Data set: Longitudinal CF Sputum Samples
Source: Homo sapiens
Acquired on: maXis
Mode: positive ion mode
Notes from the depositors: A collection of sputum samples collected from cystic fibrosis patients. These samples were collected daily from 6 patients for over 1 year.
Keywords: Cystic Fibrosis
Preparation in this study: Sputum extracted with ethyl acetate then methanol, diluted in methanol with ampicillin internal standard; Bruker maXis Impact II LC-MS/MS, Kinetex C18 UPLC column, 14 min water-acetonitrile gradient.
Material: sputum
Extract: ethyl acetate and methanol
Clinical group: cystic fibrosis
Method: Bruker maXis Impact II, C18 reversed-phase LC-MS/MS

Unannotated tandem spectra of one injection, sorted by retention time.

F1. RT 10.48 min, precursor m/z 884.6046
strong (>30%): 884.6071
weak (<5%): 173.1594 176.1557 184.0752 203.1425 347.0885 361.2874 452.4178 488.3238 507.2543 519.4234 736.3615 792.6088 882.7325

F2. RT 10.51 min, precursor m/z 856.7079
strong (>30%): 184.0738
medium (5-30%): 185.0779 520.5058 854.6967
weak (<5%): 186.0750 856.7158

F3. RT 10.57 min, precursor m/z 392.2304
strong (>30%): 134.0993
medium (5-30%): 179.1017 275.1559 282.2229 308.2339 318.2056 322.2523 323.2625 336.2788 389.2618 390.2545

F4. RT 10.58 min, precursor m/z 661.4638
strong (>30%): 489.3560 661.4700
medium (5-30%): 101.0730 115.0811 124.0900 131.0713 162.9123 184.0717 185.1192 195.1060 235.1407 237.1499 239.2308 274.2814 280.0948 281.2433 296.1476 313.1802 351.1599 367.2811 385.2443 405.2202 462.3937 465.1281 467.3673 490.3506 519.4308 584.4825 585.7780 601.5356 624.5344 642.6509 658.4437 658.5272
weak (<5%): 363.2744 365.2700

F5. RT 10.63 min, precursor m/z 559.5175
strong (>30%): 559.5159
medium (5-30%): 101.0729 123.0821 123.1223 127.1151 160.1194 191.1031 191.1808 192.1330 203.9968 211.1276 211.1552 213.1294 237.1599 253.1394 267.1181 295.1782 313.1978 333.2016 345.1382 363.1687 390.4093 402.3086 433.1584 461.3139 501.2534 502.4783 515.4241

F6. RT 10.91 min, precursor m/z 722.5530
strong (>30%): 722.5535
weak (<5%): 120.9708 123.0454 137.0652 145.9945 153.0965 164.9923 165.0540 175.1437 184.0740 196.1312 207.1357 211.2031 245.1962 247.2430 252.1631 266.2807 279.0881 361.2688 364.2710 376.1888 399.2285 403.3471 417.3690 468.3931 501.3142 501.3647 554.3778 560.5005 578.5831 579.5322 605.3651 631.4092 679.3832 710.4617 718.0615

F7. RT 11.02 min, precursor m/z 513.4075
strong (>30%): 354.3183
medium (5-30%): 136.1184 165.0525 169.1044 172.0802 296.3279 325.1829 337.2871 355.3224 405.3079 410.3965 453.2009 467.4010 513.4047
weak (<5%): 86.1003 104.0172 113.0200 127.1120 140.1120 167.1420 183.0706 193.0842 200.0674 204.1077 209.1568 256.2692 260.1353 277.1771 295.3112 354.4062 355.2862 362.3772 383.3124 465.4377 496.3946 511.4648

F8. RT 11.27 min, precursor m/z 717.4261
strong (>30%): 497.2780
medium (5-30%): 163.1144 339.2839 380.2925 441.2128 498.2763 717.4240
weak (<5%): 124.0492 135.1138 137.0641 137.1348 151.0735 163.0705 169.0815 191.1065 193.1628 203.0294 229.1392 254.1226 257.1404 299.2656 309.2232 311.2946 325.1351 333.1708 339.3268 359.2521 363.1797 443.2168 455.3112 499.2838 511.2225 620.9539 637.5891 659.4337 667.5913

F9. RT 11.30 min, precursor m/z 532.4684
strong (>30%): 532.4659
medium (5-30%): 91.0582 111.0477 123.0417 123.1176 158.9733 159.1140 163.0620 166.9888 193.1156 195.1091 282.3431 294.1373 383.1935 423.1755 425.2501 475.2214 476.3229 515.4172 529.2487 530.4539
weak (<5%): 327.1245 427.3151 517.3598 530.3770

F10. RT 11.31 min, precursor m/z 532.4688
strong (>30%): 532.4665
medium (5-30%): 97.1042 177.1168 197.0840 216.0721 219.1096 271.1887 307.1584 529.4990 530.4427
weak (<5%): 149.0254 149.9491 166.1199 179.0715 195.1033 217.1900 218.0485 235.1266 251.1304 267.1308 268.1317 341.1711 391.2729 403.1824 419.1569 487.3672 515.4895 529.4468 530.6571

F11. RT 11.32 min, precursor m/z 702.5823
strong (>30%): 184.0734 522.5257
medium (5-30%): 101.0691 135.1197 165.1309 240.2661 255.1236 256.2643 257.2602 265.2534 266.2870 279.1230 284.2890 301.1463 302.3008 303.3058 339.2894 341.2108 391.1604 391.2439 504.5202 521.5164 523.5203 532.4619 540.5334 540.5745 541.5403 558.3808 563.5236 599.4654 644.5246 671.3634
weak (<5%): 95.0890 185.0774 311.1570 427.1234

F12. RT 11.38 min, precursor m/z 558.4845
strong (>30%): 117.0936 119.0874 121.0595 123.0459 123.1255 125.0790 151.1104 159.1178 166.1310 175.1108 181.0855 207.1100 239.0624 247.1295 261.1086 263.2377 303.1807 313.1628 321.1813 329.1705 346.2508 365.2242 381.3546 385.2655 387.2003 419.3355 429.3640 439.2272 444.2406 444.3737 452.2364 499.4450 500.4531 527.2907 542.4324 555.4408
